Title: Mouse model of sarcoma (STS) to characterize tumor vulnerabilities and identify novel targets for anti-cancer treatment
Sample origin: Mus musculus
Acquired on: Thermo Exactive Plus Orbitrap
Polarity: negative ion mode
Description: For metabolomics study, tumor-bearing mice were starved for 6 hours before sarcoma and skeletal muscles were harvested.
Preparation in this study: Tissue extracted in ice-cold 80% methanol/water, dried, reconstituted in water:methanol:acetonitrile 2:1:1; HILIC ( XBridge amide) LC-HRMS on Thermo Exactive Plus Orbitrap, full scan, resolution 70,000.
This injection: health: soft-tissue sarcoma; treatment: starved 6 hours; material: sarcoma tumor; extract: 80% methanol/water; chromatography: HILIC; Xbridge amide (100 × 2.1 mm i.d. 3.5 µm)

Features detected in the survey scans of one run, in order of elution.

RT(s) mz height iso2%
232 143.035 1.1e4 -
233 111.009 3.0e5 -
233 87.045 1.2e5 -
233 241.012 4.6e4 -
233 687.541 2.6e4 -
233 876.581 2.2e4 -
233 207.015 1.8e4 -
233 188.061 1.7e4 -
233 216.099 1.4e4 -
233 84.623 1.4e4 -
233 205.065 1.3e4 -
233 261.125 1.2e4 -
233 285.092 1.1e4 -
233 135.945 1.1e4 -
233 173.093 9.8e3 -
234 189.058 7.8e4 -
234 155.002 7.6e4 -
234 96.970 4.5e4 -
234 770.518 2.8e4 -
234 135.044 2.7e4 -
234 135.020 2.5e4 -
234 135.083 2.2e4 -
234 163.113 2.0e4 -
234 817.542 1.6e4 -
234 275.040 1.6e4 -
234 117.056 1.5e4 -
234 153.992 1.4e4 -
234 777.581 1.3e4 -
234 127.004 1.2e4 -
234 96.009 1.0e4 -
236 815.567 2.6e5 -
236 135.025 1.4e5 -
236 135.050 4.4e4 -
236 84.623 2.4e4 -
236 338.109 2.0e4 -
236 791.596 2.0e4 -
236 90.510 1.7e4 -
236 93.035 1.3e4 -
236 248.973 1.3e4 -
236 109.004 1.3e4 -
236 89.034 1.3e4 -
236 141.019 1.0e4 -
236 148.062 1.0e4 -
236 791.527 9.3e3 -
237 134.981 2.1e4 -
237 117.929 1.0e4 -
238 171.008 2.0e4 -
238 225.063 1.5e4 -
239 136.028 2.9e5 -
239 157.013 5.6e4 -
239 837.605 3.6e4 15
239 95.952 3.2e4 -
239 217.034 3.1e4 -
239 763.564 3.0e4 -
239 293.052 2.1e4 -
239 764.598 2.0e4 -
239 247.045 1.6e4 -
239 235.076 1.6e4 -
239 192.990 1.1e4 -
239 840.545 1.1e4 -
239 126.056 1.0e4 -
239 877.587 1.0e4 -
239 737.540 9.9e3 -
241 85.030 1.2e5 -
241 155.002 8.3e4 -
241 75.009 5.1e4 -
241 112.041 1.4e4 -
241 740.519 1.0e4 -
242 135.040 3.0e4 -
242 112.047 1.6e4 -
242 164.035 9.3e3 -
243 113.055 1.6e5 -
243 177.040 3.5e4 -
243 196.029 2.9e4 -
244 151.026 2.2e5 -
244 333.094 1.5e5 -
244 87.045 1.2e5 -
244 763.593 8.0e4 -
244 145.051 6.1e4 -
244 379.101 4.5e4 -
244 243.052 3.9e4 -
244 816.539 3.4e4 -
244 195.087 2.6e4 -
244 787.601 2.1e4 -
244 764.567 1.8e4 -
244 361.089 1.7e4 -
244 96.977 1.5e4 -
244 688.544 1.2e4 -
246 76.970 8.9e4 -
246 112.047 3.5e4 -
246 140.035 3.4e4 -
246 135.066 3.2e4 -
246 738.511 2.3e4 -
246 842.558 2.3e4 -
246 179.038 2.0e4 -
246 82.030 1.7e4 -
246 359.074 1.5e4 -
246 720.500 1.0e4 -
247 303.084 1.7e5 -
247 71.014 9.1e4 -
247 109.041 6.4e4 -
247 152.035 4.8e4 -
247 125.929 3.4e4 -
247 306.058 2.4e4 -
247 96.067 2.0e4 -
247 106.041 1.8e4 -
247 123.020 1.7e4 -
247 133.031 1.5e4 -
247 289.068 1.3e4 -
247 124.040 1.3e4 -
247 238.050 1.2e4 -
247 417.079 1.1e4 -
247 213.016 1.0e4 -
248 94.981 3.9e5 -
248 279.039 2.4e5 29
248 119.017 2.3e5 -
248 110.025 1.4e5 -
248 200.056 1.2e5 -
248 202.072 4.9e4 -
248 112.055 4.0e4 -
248 244.060 3.4e4 -
248 110.036 3.4e4 -
248 358.297 2.8e4 -
248 122.025 2.3e4 -
248 172.958 2.1e4 -
248 115.021 2.0e4 -
248 325.066 1.6e4 -
248 788.604 1.4e4 -
248 94.030 1.4e4 -
248 826.563 1.3e4 -
248 267.099 1.2e4 -
248 93.400 1.1e4 -
248 776.551 1.0e4 -
249 113.055 2.4e5 -
249 112.040 1.7e4 -
253 113.049 6.6e4 -
255 207.087 2.7e4 -
255 187.134 2.7e4 -
255 256.094 2.6e4 -
255 95.980 2.1e4 -
255 96.179 1.7e4 -
255 137.047 1.6e4 -
255 390.250 1.2e4 -
256 129.019 3.1e5 -
256 326.111 1.8e5 -
256 152.023 1.4e5 -
256 251.079 1.3e5 -
256 266.090 9.9e4 -
256 153.030 4.6e4 -
256 267.109 4.0e4 -
256 866.556 3.8e4 32
256 134.865 9.7e3 -
257 165.041 6.0e4 -
257 151.032 6.0e4 -
257 151.018 2.9e4 -
257 162.042 2.5e4 -
257 852.580 1.2e4 -
257 302.066 1.1e4 -
259 141.017 3.6e5 -
260 139.985 1.9e5 -
260 152.023 1.6e5 -
260 108.020 1.0e5 -
260 140.010 6.8e4 -
260 252.082 1.8e4 -
260 175.021 1.6e4 -
260 120.017 1.3e4 -
261 164.058 1.2e5 -
261 131.035 1.1e5 -
261 115.076 8.4e4 -
261 96.067 5.0e4 -
261 223.028 1.3e4 -
261 894.590 1.2e4 -
261 840.541 1.1e4 -
262 158.034 9.5e4 -
262 151.040 1.9e4 -
264 150.965 1.2e4 -
265 155.002 8.9e4 -
265 305.099 4.8e4 -
265 218.123 2.3e4 -
265 239.060 2.2e4 -
265 155.046 1.7e4 -
265 269.050 1.3e4 -
265 353.037 1.1e4 -
265 151.047 9.9e3 -
266 762.513 1.3e5 -
266 185.155 3.7e4 -
266 218.067 2.6e4 -
266 96.179 2.2e4 -
266 179.019 1.6e4 -
266 331.053 1.5e4 -
266 193.013 1.4e4 -
266 115.028 1.3e4 -
266 214.995 1.3e4 -
268 139.985 2.4e5 10
268 140.010 1.5e5 -
268 337.063 7.5e4 -
268 151.033 6.3e4 -
268 239.040 6.0e4 -
268 211.040 1.8e4 -
268 72.009 1.8e4 -
268 315.081 1.7e4 -
268 335.110 1.1e4 -
269 71.025 2.0e4 -
270 174.041 1.9e4 -
272 283.052 9.8e3 -
273 139.985 2.3e5 -
274 763.516 6.7e4 -
274 84.009 1.6e4 -
274 257.078 1.4e4 -
274 185.118 9.2e3 -
278 240.099 1.6e4 -
280 115.076 2.5e5 -
280 158.119 2.5e5 -
281 890.596 1.3e5 -
281 788.527 1.0e5 -
281 738.348 8.7e4 -
281 142.999 8.1e4 -
281 172.142 6.2e4 -
281 711.321 5.9e4 -
281 766.382 4.3e4 -
281 296.100 3.4e4 -
281 794.413 3.2e4 -
281 764.551 2.3e4 -
281 109.052 1.7e4 -
281 850.476 1.5e4 -
281 828.579 1.2e4 -
281 209.067 9.3e3 -
283 98.025 4.4e4 -
283 110.036 3.3e4 -
283 176.984 1.4e4 -
283 283.069 1.2e4 -
284 843.560 9.6e3 -
286 712.321 1.4e4 -
287 710.318 1.6e5 -
287 245.043 1.5e5 -
287 739.352 3.3e4 -
287 93.400 1.6e4 -
287 126.031 1.4e4 -
287 255.089 1.0e4 -
288 114.936 6.9e4 -
288 299.125 1.8e4 -
290 98.036 1.8e4 -
291 135.066 2.3e4 -
293 129.019 1.6e5 -
294 155.002 8.1e4 -
294 359.146 3.6e4 -
294 257.089 1.2e4 -
294 246.047 1.0e4 -
294 93.512 9.4e3 -
296 156.103 2.7e4 -
299 790.565 3.2e5 12
299 866.595 2.5e5 -
299 286.105 2.8e4 -
299 822.443 1.9e4 -
300 227.087 2.0e4 -
300 739.514 1.1e4 -
301 848.587 3.6e4 -
303 90.845 1.3e4 -
306 226.083 1.7e5 -
306 867.600 1.3e5 -
306 746.516 1.2e5 -
306 155.002 7.4e4 -
306 114.936 6.5e4 -
306 181.072 4.2e4 -
306 87.843 1.1e4 -
307 168.042 1.1e4 -
308 238.087 1.3e4 -
310 155.002 7.7e4 -
310 89.028 1.4e4 -
311 92.025 1.5e4 -
314 121.051 5.8e4 -
314 772.533 4.8e4 -
314 160.062 3.7e4 -
314 267.097 1.6e4 -
315 253.093 1.7e5 -
315 193.072 9.1e4 -
315 267.046 1.4e4 -
315 267.218 9.8e3 -
317 157.123 1.4e5 -
317 136.035 4.4e4 -
317 764.525 3.3e4 -
317 557.137 1.7e4 -
317 803.568 1.1e4 -
318 92.025 2.4e4 -
319 267.088 7.2e4 -
320 142.999 6.4e4 -
320 111.009 5.2e4 -
320 802.564 2.4e4 -
320 365.051 1.6e4 -
322 535.154 1.5e5 5
322 349.077 1.2e5 -
322 303.050 5.6e4 -
322 289.055 2.8e4 -
322 251.103 2.0e4 -
322 819.559 1.2e4 -
324 268.071 1.2e5 -
324 267.093 3.0e4 -
324 305.047 1.8e4 -
326 267.068 2.3e5 -
326 267.089 7.5e4 -
326 159.103 2.2e4 -
326 136.028 1.2e4 -
327 134.022 1.1e4 -
328 88.004 9.5e3 -
330 157.123 1.3e5 -
330 103.040 6.9e4 -
330 114.936 6.7e4 -
330 165.077 3.0e4 -
330 92.025 2.3e4 -
330 139.026 1.8e4 -
330 742.537 1.4e4 -
330 267.123 1.3e4 -
331 150.042 1.3e5 -
331 129.019 1.1e5 -
331 182.032 9.2e4 -
331 119.035 8.6e4 -
331 90.734 6.8e4 -
331 789.617 5.3e4 -
331 90.845 2.4e4 -
331 714.511 2.1e4 -
331 851.606 1.3e4 -
331 90.732 1.2e4 -
331 878.595 9.9e3 -
332 116.035 3.7e4 -
332 221.093 2.0e4 -
332 170.057 1.0e4 -
337 137.036 1.5e5 3
338 101.061 2.6e5 -
338 93.046 8.2e4 -
338 88.040 4.6e4 -
338 133.016 9.6e3 -
341 144.103 3.7e4 -
341 130.051 1.3e4 -
342 266.090 1.3e5 -
342 722.516 5.8e4 -
342 740.526 2.9e4 -
342 850.602 2.4e4 -
342 790.619 2.2e4 -
342 824.585 1.8e4 -
342 93.624 1.7e4 -
342 260.187 1.0e4 -
344 328.046 2.1e4 -
347 211.001 4.3e4 -
348 147.066 2.2e4 -
348 256.094 1.3e4 -
349 223.094 1.1e4 -
354 223.028 5.6e4 -
355 309.113 1.5e4 -
358 143.035 9.5e3 -
360 199.038 1.4e5 34
360 209.067 1.1e5 -
360 748.534 5.4e4 19
360 245.064 3.3e4 -
361 265.075 5.8e4 -
361 113.024 4.3e4 -
361 327.130 3.3e4 -
361 818.556 1.3e4 -
361 774.546 1.3e4 -
361 778.566 1.1e4 -
361 156.103 9.9e3 -
361 125.024 9.3e3 -
361 776.588 9.2e3 -
363 163.056 1.2e4 -
367 827.604 2.1e4 -
367 251.104 1.9e4 -
367 236.079 1.5e4 -
367 259.023 1.0e4 -
369 801.589 1.3e4 -
370 71.014 4.2e4 -
372 826.600 3.9e4 -
373 852.618 4.2e4 -
373 800.586 2.3e4 -
373 805.583 1.9e4 -
373 854.593 1.2e4 -
373 698.517 1.1e4 -
373 185.022 1.1e4 -
373 89.022 1.0e4 -
374 176.984 1.9e4 -
374 244.083 1.9e4 -
376 127.040 1.3e4 -
376 173.082 1.1e4 -
380 109.041 9.2e4 -
380 302.100 4.3e4 -
382 155.002 8.4e4 -
382 110.036 7.2e4 -
382 99.006 2.3e4 -
382 152.047 1.3e4 -
383 91.030 1.1e4 -
385 147.045 3.6e5 -
385 217.083 4.0e4 -
385 116.035 2.0e4 -
385 243.075 1.9e4 -
386 146.046 2.7e5 -
386 95.025 3.7e4 -
386 125.036 2.0e4 -
386 278.055 1.8e4 -
386 205.089 1.5e4 -
386 99.056 1.2e4 -
386 202.987 9.4e3 -
387 134.047 2.8e5 -
